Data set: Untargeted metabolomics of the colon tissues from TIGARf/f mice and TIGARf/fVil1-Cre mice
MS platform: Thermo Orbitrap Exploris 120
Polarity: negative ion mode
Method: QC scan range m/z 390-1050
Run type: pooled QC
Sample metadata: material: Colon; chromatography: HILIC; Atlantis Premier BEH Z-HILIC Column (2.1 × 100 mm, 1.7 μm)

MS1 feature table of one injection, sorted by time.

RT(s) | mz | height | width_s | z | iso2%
227 | 760.8291 | 1.6e4 | 2 | - | -
227 | 596.8785 | 1.6e4 | 7 | - | -
227 | 858.8063 | 1.6e4 | 3 | - | -
227 | 672.8881 | 1.5e4 | 8 | - | -
227 | 823.8458 | 1.4e4 | 2 | - | -
227 | 742.8167 | 1.2e4 | 3 | - | -
227 | 434.8639 | 1.2e4 | 3 | - | -
227 | 682.9565 | 1.1e4 | 3 | - | -
227 | 518.8652 | 1.1e4 | 2 | - | -
228 | 884.9006 | 5.7e4 | 5 | 1 | 27
228 | 696.8493 | 4.9e4 | 4 | - | -
228 | 778.8537 | 4.4e4 | 4 | - | -
228 | 982.8753 | 3.5e4 | 4 | - | -
228 | 458.9658 | 2.5e4 | 5 | - | -
228 | 698.8471 | 2.5e4 | 4 | - | -
228 | 958.8356 | 2.3e4 | 5 | - | -
228 | 678.8822 | 2.2e4 | 4 | - | -
228 | 601.9289 | 2.1e4 | 9 | - | -
228 | 652.8769 | 1.9e4 | 5 | - | -
228 | 516.8673 | 1.7e4 | 5 | - | -
228 | 940.8631 | 1.6e4 | 2 | - | -
228 | 903.8485 | 1.6e4 | 4 | - | -
228 | 715.7962 | 1.6e4 | 4 | - | -
228 | 643.8620 | 1.5e4 | 3 | - | -
228 | 570.8737 | 1.4e4 | 4 | - | -
228 | 984.8798 | 1.3e4 | 3 | - | -
228 | 472.8964 | 1.3e4 | 4 | - | -
228 | 762.9601 | 1.3e4 | 14 | - | -
228 | 617.8193 | 1.3e4 | 3 | - | -
228 | 750.8552 | 1.3e4 | 6 | - | -
228 | 580.9052 | 1.2e4 | 4 | - | -
228 | 772.7796 | 1.2e4 | 2 | - | -
228 | 976.8042 | 1.1e4 | 8 | - | -
228 | 770.7782 | 1.1e4 | 6 | - | -
228 | 701.8215 | 1.1e4 | 3 | - | -
228 | 524.9379 | 5.8e4 | 6 | 1 | 14
228 | 680.9569 | 4.5e4 | 10 | - | -
228 | 723.8667 | 3.9e4 | 4 | - | -
228 | 860.8570 | 3.4e4 | 4 | - | -
228 | 760.8852 | 3.2e4 | 4 | - | -
